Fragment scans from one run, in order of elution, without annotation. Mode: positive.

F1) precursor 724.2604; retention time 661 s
329.031 | 106; 327.037 | 125; 256.072 | 74; 198.081 | 217; 197.077 | 205; 193.049 | 139; 165.088 | 104; 136.060 | 121; 135.061 | 999; 73.028 | 149

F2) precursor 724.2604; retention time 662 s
363.247 | 220; 346.116 | 200; 287.193 | 212; 267.070 | 157; 223.078 | 217; 198.086 | 228; 197.079 | 377; 136.061 | 333; 135.061 | 999; 57.033 | 314

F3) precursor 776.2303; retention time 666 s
358.065 | 383; 356.071 | 473; 355.068 | 659; 343.012 | 546; 342.021 | 419; 341.020 | 999; 293.244 | 435; 223.063 | 896; 148.062 | 521; 147.064 | 377

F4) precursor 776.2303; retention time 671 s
356.070 | 666; 355.069 | 999; 282.051 | 620; 281.049 | 543; 267.998 | 508; 224.065 | 596; 223.065 | 670; 207.033 | 598; 74.045 | 398; 73.046 | 458

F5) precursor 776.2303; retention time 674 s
505.096 | 438; 446.120 | 629; 430.085 | 467; 355.069 | 999; 298.080 | 618; 297.081 | 740; 283.051 | 477; 281.048 | 998; 223.065 | 725; 130.158 | 553

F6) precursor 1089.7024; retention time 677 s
1089.700 | 999; 703.460 | 97; 540.823 | 72; 359.068 | 301; 223.062 | 62

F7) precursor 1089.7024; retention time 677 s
1089.705 | 999; 1035.690 | 111; 1001.685 | 89; 951.683 | 101; 891.681 | 181; 715.499 | 289; 704.472 | 158; 429.087 | 100; 410.222 | 190; 356.077 | 83

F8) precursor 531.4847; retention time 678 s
531.482 | 999; 517.534 | 129; 227.197 | 80; 133.085 | 288

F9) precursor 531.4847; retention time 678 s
389.296 | 766; 369.185 | 879; 263.172 | 555; 74.095 | 999; 71.087 | 801; 69.070 | 520; 55.017 | 754

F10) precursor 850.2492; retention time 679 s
431.085 | 380; 358.066 | 359; 356.071 | 351; 355.068 | 999; 281.049 | 762; 275.121 | 362; 224.065 | 352; 223.062 | 448; 147.064 | 663; 73.047 | 604

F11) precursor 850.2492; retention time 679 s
355.069 | 112; 343.008 | 125; 342.013 | 193; 281.049 | 219; 253.063 | 100; 229.192 | 123; 224.064 | 79; 223.062 | 101; 207.031 | 199; 73.047 | 999

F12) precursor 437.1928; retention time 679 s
437.189 | 999; 355.259 | 266; 239.143 | 110; 139.100 | 201; 133.084 | 477; 104.077 | 360; 89.060 | 482; 71.084 | 301; 67.055 | 108

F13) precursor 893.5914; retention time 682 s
893.581 | 657; 689.468 | 426; 663.438 | 559; 535.350 | 439; 519.317 | 999; 477.284 | 550; 449.244 | 639; 265.144 | 679; 253.068 | 862; 192.113 | 694

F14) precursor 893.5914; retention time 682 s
599.239 | 539; 449.256 | 360; 406.221 | 355; 367.284 | 443; 294.136 | 587; 293.130 | 446; 267.999 | 609; 255.228 | 400; 218.195 | 523; 109.102 | 999

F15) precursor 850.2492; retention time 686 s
356.070 | 379; 355.071 | 999; 342.016 | 332; 341.015 | 431; 281.053 | 340; 267.997 | 303; 223.063 | 407; 207.033 | 405; 133.084 | 409; 73.048 | 527

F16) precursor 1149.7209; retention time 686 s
1149.723 | 999; 1059.730 | 153; 931.039 | 74; 761.550 | 137; 483.218 | 144; 429.084 | 71; 400.979 | 128; 353.236 | 103; 283.032 | 79; 147.065 | 301

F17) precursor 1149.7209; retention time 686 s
1149.712 | 558; 966.645 | 566; 803.493 | 721; 777.466 | 703; 400.983 | 491; 277.211 | 691; 266.993 | 787; 251.133 | 568; 149.047 | 999; 80.947 | 495

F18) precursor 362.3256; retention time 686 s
349.170 | 532; 221.053 | 90; 221.022 | 916; 212.235 | 736; 173.131 | 999; 91.056 | 511; 72.081 | 721

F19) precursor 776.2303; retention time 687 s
623.354 | 408; 592.383 | 277; 446.117 | 431; 431.083 | 667; 429.096 | 367; 371.102 | 999; 355.068 | 704; 355.019 | 365; 282.047 | 606; 224.061 | 438

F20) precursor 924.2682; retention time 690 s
371.100 | 255; 357.067 | 498; 356.068 | 266; 355.070 | 999; 343.013 | 232; 342.016 | 252; 341.018 | 343; 281.050 | 448; 266.999 | 291; 73.046 | 515

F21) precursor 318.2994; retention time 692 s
318.298 | 999; 256.261 | 428; 235.035 | 54

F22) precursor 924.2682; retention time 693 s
429.088 | 262; 357.069 | 260; 356.071 | 477; 355.069 | 999; 342.018 | 186; 341.017 | 585; 281.051 | 481; 266.999 | 287; 223.063 | 181; 73.046 | 466

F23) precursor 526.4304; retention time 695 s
526.430 | 306; 361.250 | 237; 327.195 | 290; 265.167 | 281; 253.074 | 257; 239.147 | 229; 204.109 | 309; 177.110 | 308; 117.088 | 251; 89.058 | 999

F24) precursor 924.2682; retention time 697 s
447.116 | 278; 446.117 | 258; 445.118 | 663; 429.084 | 275; 373.098 | 267; 372.100 | 637; 371.101 | 999; 356.070 | 274; 355.068 | 496; 281.053 | 285

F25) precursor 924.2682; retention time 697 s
429.085 | 278; 357.067 | 398; 356.066 | 410; 355.071 | 696; 341.018 | 999; 281.050 | 493; 266.999 | 423; 223.062 | 294; 207.030 | 279; 73.047 | 650

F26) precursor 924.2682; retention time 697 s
355.068 | 191; 341.018 | 119; 282.050 | 123; 281.051 | 175; 268.994 | 87; 268.002 | 72; 266.999 | 252; 223.063 | 92; 147.063 | 152; 73.046 | 999

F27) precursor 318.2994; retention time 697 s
318.298 | 999; 289.127 | 99; 282.258 | 275; 256.300 | 32; 256.264 | 631; 212.238 | 174

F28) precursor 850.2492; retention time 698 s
503.108 | 270; 355.069 | 999; 341.019 | 743; 324.988 | 433; 282.052 | 579; 281.053 | 709; 266.992 | 466; 223.062 | 489; 147.066 | 645; 73.046 | 785

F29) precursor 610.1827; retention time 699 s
416.034 | 99; 357.064 | 303; 356.068 | 620; 355.069 | 999; 282.046 | 84; 281.049 | 186; 189.163 | 133; 177.111 | 149; 175.096 | 91; 83.086 | 113

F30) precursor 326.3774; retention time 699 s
135.101 | 401; 103.016 | 266; 80.049 | 719; 58.067 | 999

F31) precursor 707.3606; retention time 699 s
707.357 | 999; 664.472 | 145; 633.501 | 199; 489.047 | 684; 466.428 | 238; 464.308 | 269; 284.267 | 588; 215.121 | 270; 118.121 | 673

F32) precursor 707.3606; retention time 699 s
707.357 | 999; 594.456 | 116; 588.423 | 76; 587.406 | 199; 445.154 | 157; 311.293 | 66; 246.172 | 121; 87.044 | 35

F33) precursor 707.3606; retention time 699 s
707.354 | 999; 649.413 | 283; 604.407 | 382; 587.411 | 404; 452.301 | 498; 429.328 | 400; 407.270 | 645; 351.276 | 224; 212.114 | 295; 73.049 | 361

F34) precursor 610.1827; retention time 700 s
489.051 | 81; 357.070 | 184; 356.071 | 731; 355.068 | 999; 281.050 | 184; 266.998 | 62; 222.082 | 101; 221.086 | 140; 208.036 | 113; 73.046 | 109

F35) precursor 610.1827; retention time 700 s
401.981 | 135; 400.980 | 111; 355.071 | 189; 281.052 | 212; 267.999 | 173; 267.000 | 160; 221.085 | 320; 148.070 | 135; 147.067 | 308; 73.046 | 999

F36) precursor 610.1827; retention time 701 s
577.131 | 130; 400.989 | 57; 357.067 | 321; 356.071 | 246; 355.069 | 999; 341.020 | 56; 283.047 | 143; 281.052 | 402; 222.084 | 240; 221.085 | 213

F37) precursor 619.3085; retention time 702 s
619.308 | 999; 397.935 | 77; 297.154 | 53; 130.155 | 96; 73.030 | 179

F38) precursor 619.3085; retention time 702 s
619.301 | 999; 186.122 | 174; 179.065 | 294; 93.072 | 430; 56.048 | 273

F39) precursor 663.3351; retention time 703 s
663.332 | 999; 646.560 | 127; 635.428 | 86; 617.700 | 39; 608.390 | 60; 607.388 | 20; 551.323 | 207; 495.268 | 35; 436.307 | 103; 365.232 | 42

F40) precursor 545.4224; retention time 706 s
545.424 | 999; 530.488 | 40; 406.304 | 50; 327.199 | 181; 265.163 | 138; 95.084 | 128

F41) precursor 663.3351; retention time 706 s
663.333 | 999; 607.399 | 120; 579.451 | 98; 552.330 | 93; 551.337 | 102; 543.400 | 33; 496.266 | 32; 407.277 | 85; 130.160 | 82; 95.084 | 198

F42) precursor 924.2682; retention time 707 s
429.085 | 378; 356.073 | 555; 355.095 | 501; 355.069 | 999; 342.015 | 811; 341.015 | 622; 223.063 | 685; 207.033 | 372; 147.064 | 709; 73.046 | 755

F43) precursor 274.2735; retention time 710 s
274.273 | 999; 88.076 | 258

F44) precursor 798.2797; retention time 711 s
663.345 | 143; 405.035 | 257; 332.064 | 201; 267.067 | 212; 209.083 | 214; 209.060 | 212; 207.032 | 259; 197.077 | 652; 136.064 | 447; 135.061 | 999

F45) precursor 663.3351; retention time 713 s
663.336 | 999; 608.394 | 198; 607.389 | 300; 565.556 | 83; 496.267 | 114; 379.203 | 115; 225.221 | 40; 166.101 | 41; 142.938 | 67; 87.046 | 46

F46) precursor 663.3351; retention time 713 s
543.388 | 384; 440.213 | 201; 383.277 | 237; 383.140 | 728; 329.082 | 250; 327.076 | 663; 239.086 | 197; 142.938 | 999; 97.101 | 470; 62.982 | 382

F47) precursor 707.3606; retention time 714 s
707.366 | 999; 551.314 | 30; 549.496 | 84; 507.664 | 37; 493.391 | 172; 375.098 | 275; 359.049 | 84; 341.212 | 173; 287.142 | 157; 133.061 | 267

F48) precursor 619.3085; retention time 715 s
619.305 | 999; 601.583 | 106; 576.648 | 96; 257.219 | 64; 240.152 | 297; 239.148 | 57; 215.181 | 159; 201.121 | 43; 117.094 | 205; 89.059 | 150

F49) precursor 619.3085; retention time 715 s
619.308 | 999; 534.505 | 72; 491.255 | 48; 438.413 | 62; 278.282 | 217; 142.941 | 117; 98.103 | 206

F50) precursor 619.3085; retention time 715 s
547.396 | 115; 500.354 | 95; 471.328 | 231; 465.427 | 576; 384.261 | 718; 319.220 | 999; 311.111 | 50; 296.238 | 154; 159.117 | 686; 68.023 | 223

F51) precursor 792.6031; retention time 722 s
618.443 | 101; 493.407 | 34; 269.248 | 89; 131.165 | 180; 130.159 | 999

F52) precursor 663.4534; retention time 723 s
551.330 | 188; 497.270 | 91; 496.268 | 432; 495.265 | 999; 440.208 | 134; 439.202 | 607; 384.145 | 67; 383.139 | 198; 327.077 | 113; 57.070 | 219

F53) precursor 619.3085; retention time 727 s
619.307 | 999; 499.349 | 55; 468.225 | 20; 151.072 | 78

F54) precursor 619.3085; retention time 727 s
500.369 | 192; 340.256 | 652; 314.263 | 247; 195.056 | 131; 151.030 | 472; 142.936 | 999; 130.159 | 651; 110.104 | 443; 107.005 | 438; 52.999 | 129

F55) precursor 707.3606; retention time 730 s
707.365 | 999; 663.446 | 40; 587.412 | 29; 575.347 | 45; 411.271 | 64; 163.080 | 113; 74.097 | 74; 57.069 | 189

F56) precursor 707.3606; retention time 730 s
707.363 | 999; 692.633 | 18; 587.405 | 456; 551.330 | 37; 407.274 | 299; 364.248 | 122; 225.108 | 220; 72.092 | 31

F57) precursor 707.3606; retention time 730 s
707.357 | 999; 588.432 | 593; 588.212 | 116; 587.407 | 619; 439.211 | 155; 383.279 | 147; 287.148 | 305; 182.108 | 530; 71.085 | 367; 57.071 | 485

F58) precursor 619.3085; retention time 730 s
619.308 | 999; 521.469 | 57; 366.353 | 130; 365.050 | 35; 90.062 | 55

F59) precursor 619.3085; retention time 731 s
619.307 | 999; 501.374 | 125; 500.372 | 188; 499.355 | 198; 450.316 | 115; 439.144 | 158; 314.272 | 225; 130.159 | 248; 73.065 | 288; 69.069 | 249

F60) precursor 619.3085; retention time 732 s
619.310 | 999; 603.412 | 124; 548.041 | 28; 539.346 | 113; 476.405 | 114; 287.088 | 81; 283.249 | 32; 264.274 | 43; 227.176 | 86; 163.149 | 185

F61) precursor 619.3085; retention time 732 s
619.308 | 999; 539.348 | 88; 500.363 | 134; 499.355 | 446; 470.314 | 83; 364.398 | 138; 314.249 | 88; 278.282 | 130; 276.198 | 133; 59.050 | 185

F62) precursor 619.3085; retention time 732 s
515.367 | 767; 499.356 | 535; 471.328 | 643; 380.329 | 347; 351.287 | 332; 319.223 | 381; 267.105 | 435; 237.071 | 978; 193.048 | 769; 69.069 | 999

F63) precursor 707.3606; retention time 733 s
707.361 | 999; 589.420 | 70; 506.359 | 119; 329.152 | 101; 199.169 | 103; 137.134 | 251; 135.041 | 128; 116.079 | 169; 74.095 | 208; 55.053 | 118

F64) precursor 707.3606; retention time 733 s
707.359 | 995; 690.649 | 637; 588.415 | 555; 587.409 | 549; 428.300 | 580; 307.108 | 999; 271.224 | 880; 239.086 | 916; 209.028 | 602; 155.065 | 985

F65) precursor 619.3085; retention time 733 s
619.308 | 999; 602.338 | 63; 593.450 | 33; 584.426 | 21; 569.595 | 107; 499.354 | 67; 311.195 | 97; 307.225 | 32; 266.197 | 85

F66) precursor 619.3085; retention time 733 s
619.309 | 999; 603.576 | 195; 515.344 | 113; 511.237 | 117; 499.363 | 90; 477.367 | 74; 471.319 | 106; 239.083 | 58; 128.116 | 121; 97.075 | 263

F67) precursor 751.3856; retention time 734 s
751.389 | 999; 565.398 | 310; 471.313 | 100; 316.260 | 121; 268.733 | 180; 249.060 | 148; 235.095 | 157; 86.096 | 201; 59.048 | 146; 57.069 | 159

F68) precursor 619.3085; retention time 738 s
619.308 | 999; 539.345 | 120; 500.357 | 153; 407.277 | 140; 314.269 | 110; 264.266 | 205; 226.218 | 90; 142.937 | 490; 113.097 | 174

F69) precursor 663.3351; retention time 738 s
663.335 | 999; 498.272 | 88; 495.266 | 754; 441.205 | 108; 440.204 | 202; 439.206 | 117; 383.137 | 364; 379.249 | 86; 307.105 | 135; 243.117 | 89

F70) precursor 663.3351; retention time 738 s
543.387 | 589; 501.365 | 405; 439.199 | 466; 383.137 | 911; 328.080 | 546; 327.078 | 999; 176.127 | 536; 142.937 | 917; 107.083 | 416; 57.070 | 452

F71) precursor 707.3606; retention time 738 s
707.362 | 999; 588.416 | 479; 587.425 | 535; 350.217 | 325; 311.140 | 345; 265.100 | 786; 239.085 | 794; 195.061 | 414; 142.937 | 791; 97.098 | 378

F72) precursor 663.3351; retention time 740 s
663.329 | 447; 544.390 | 450; 543.380 | 999; 384.143 | 568; 327.076 | 900; 288.021 | 475; 144.943 | 753; 97.098 | 513; 57.069 | 842; 52.999 | 434

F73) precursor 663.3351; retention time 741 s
663.334 | 999; 627.550 | 29; 608.394 | 84; 607.392 | 128; 552.335 | 27; 551.326 | 69; 506.409 | 90; 407.366 | 40; 383.135 | 30; 130.154 | 37

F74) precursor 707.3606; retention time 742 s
707.359 | 999; 676.516 | 158; 491.264 | 57; 464.301 | 56; 433.089 | 142; 359.061 | 91; 311.295 | 198; 309.193 | 105; 306.249 | 123; 299.139 | 38

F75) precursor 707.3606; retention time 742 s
707.362 | 999; 665.549 | 139; 407.206 | 121; 347.014 | 211; 282.277 | 349; 281.182 | 42; 266.997 | 82; 123.042 | 96; 113.057 | 159; 55.055 | 54

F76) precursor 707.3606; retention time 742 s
707.361 | 999; 587.414 | 741; 485.350 | 251; 389.077 | 338; 269.015 | 247; 267.152 | 478; 251.197 | 548; 177.048 | 620; 105.069 | 801; 87.054 | 640

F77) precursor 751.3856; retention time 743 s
751.386 | 999; 705.435 | 170; 372.231 | 72; 371.224 | 31; 123.116 | 71; 74.097 | 390

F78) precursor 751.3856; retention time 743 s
751.389 | 999; 631.439 | 244; 465.406 | 233; 333.354 | 214; 197.022 | 189; 109.100 | 287; 99.078 | 581; 95.083 | 584; 89.057 | 568; 67.055 | 412

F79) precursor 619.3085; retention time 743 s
499.361 | 754; 452.398 | 39; 452.302 | 828; 382.317 | 454; 182.108 | 999; 142.939 | 99; 119.010 | 688

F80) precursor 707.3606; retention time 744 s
707.360 | 999; 604.173 | 106; 593.308 | 72; 549.390 | 44; 548.478 | 26; 463.310 | 79; 455.359 | 46; 89.058 | 160

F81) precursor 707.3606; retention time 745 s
707.362 | 444; 691.609 | 175; 664.554 | 189; 588.417 | 298; 587.407 | 999; 411.305 | 166; 339.194 | 245; 239.085 | 220; 81.031 | 450; 73.047 | 214

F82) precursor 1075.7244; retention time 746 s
1075.724 | 999; 988.806 | 90; 985.727 | 135; 976.700 | 63; 699.472 | 46; 672.147 | 183; 583.922 | 74; 374.101 | 81; 373.107 | 112; 198.100 | 266

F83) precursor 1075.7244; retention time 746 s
1075.730 | 999; 1022.677 | 124; 985.726 | 79; 703.467 | 210; 460.943 | 91; 441.293 | 100; 395.235 | 129; 355.069 | 433; 298.941 | 135; 277.212 | 236

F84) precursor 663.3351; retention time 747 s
663.337 | 999; 647.500 | 169; 608.391 | 156; 607.388 | 121; 591.352 | 141; 552.327 | 106; 551.325 | 84; 474.997 | 57; 460.007 | 94; 129.090 | 85

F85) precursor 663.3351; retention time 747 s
663.335 | 999; 645.605 | 166; 543.382 | 253; 515.352 | 151; 496.266 | 238; 495.260 | 190; 439.199 | 230; 383.142 | 251; 133.083 | 150; 57.069 | 231

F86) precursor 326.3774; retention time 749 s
326.377 | 999; 283.241 | 92

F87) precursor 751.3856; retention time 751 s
751.390 | 999; 698.651 | 99; 567.161 | 395; 523.352 | 139; 479.421 | 422; 479.307 | 312; 371.227 | 719; 371.173 | 98; 271.085 | 479; 151.034 | 130

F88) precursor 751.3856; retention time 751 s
751.387 | 999; 723.531 | 103; 707.399 | 13; 707.337 | 381; 429.181 | 224; 89.060 | 276; 74.097 | 327

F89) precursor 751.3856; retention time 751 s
751.386 | 755; 633.432 | 470; 631.444 | 631; 606.431 | 96; 404.068 | 999; 142.058 | 602; 74.096 | 762

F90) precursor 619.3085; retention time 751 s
619.307 | 999; 601.606 | 364; 519.374 | 24; 447.386 | 149; 437.186 | 338; 425.154 | 170; 267.149 | 247; 193.197 | 231

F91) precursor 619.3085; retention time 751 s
619.306 | 999; 601.603 | 466; 539.353 | 369; 499.387 | 55; 499.361 | 422; 303.301 | 858; 239.089 | 748; 149.126 | 327; 142.937 | 729; 130.158 | 345

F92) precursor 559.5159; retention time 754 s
559.522 | 998; 346.160 | 103; 284.256 | 275; 195.122 | 999; 109.100 | 527; 89.056 | 168

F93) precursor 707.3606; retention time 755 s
707.355 | 999; 662.308 | 117; 607.388 | 184; 375.097 | 243; 355.061 | 47; 307.146 | 160

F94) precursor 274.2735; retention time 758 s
274.271 | 999; 213.235 | 191; 212.236 | 255; 149.021 | 171; 70.065 | 788

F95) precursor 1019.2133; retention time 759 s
1019.210 | 999; 877.608 | 62; 817.509 | 134; 664.340 | 95

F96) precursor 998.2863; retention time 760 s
503.107 | 237; 446.120 | 149; 445.120 | 533; 430.091 | 191; 429.089 | 358; 373.099 | 235; 372.101 | 387; 371.100 | 999; 355.068 | 442; 281.052 | 150

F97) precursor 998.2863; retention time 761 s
429.088 | 244; 371.100 | 239; 357.066 | 166; 356.071 | 311; 355.069 | 999; 342.019 | 117; 341.018 | 356; 281.050 | 374; 223.063 | 159; 73.046 | 270

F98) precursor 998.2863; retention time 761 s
356.070 | 109; 355.070 | 340; 342.017 | 203; 341.017 | 368; 281.051 | 321; 268.000 | 135; 266.999 | 456; 207.032 | 220; 147.065 | 153; 73.047 | 999

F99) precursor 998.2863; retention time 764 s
446.119 | 314; 445.117 | 815; 429.088 | 853; 373.101 | 178; 372.098 | 662; 371.101 | 999; 356.071 | 262; 355.069 | 747; 281.049 | 204; 223.062 | 343

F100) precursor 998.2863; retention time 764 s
429.090 | 153; 357.066 | 224; 356.069 | 218; 355.069 | 999; 342.019 | 249; 341.018 | 449; 281.051 | 408; 223.064 | 142; 221.084 | 148; 73.047 | 386

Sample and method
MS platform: 6545 Q-TOF LC/MS
Run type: blank
Method: Agilent 6545 Q-TOF LC/MS
Study: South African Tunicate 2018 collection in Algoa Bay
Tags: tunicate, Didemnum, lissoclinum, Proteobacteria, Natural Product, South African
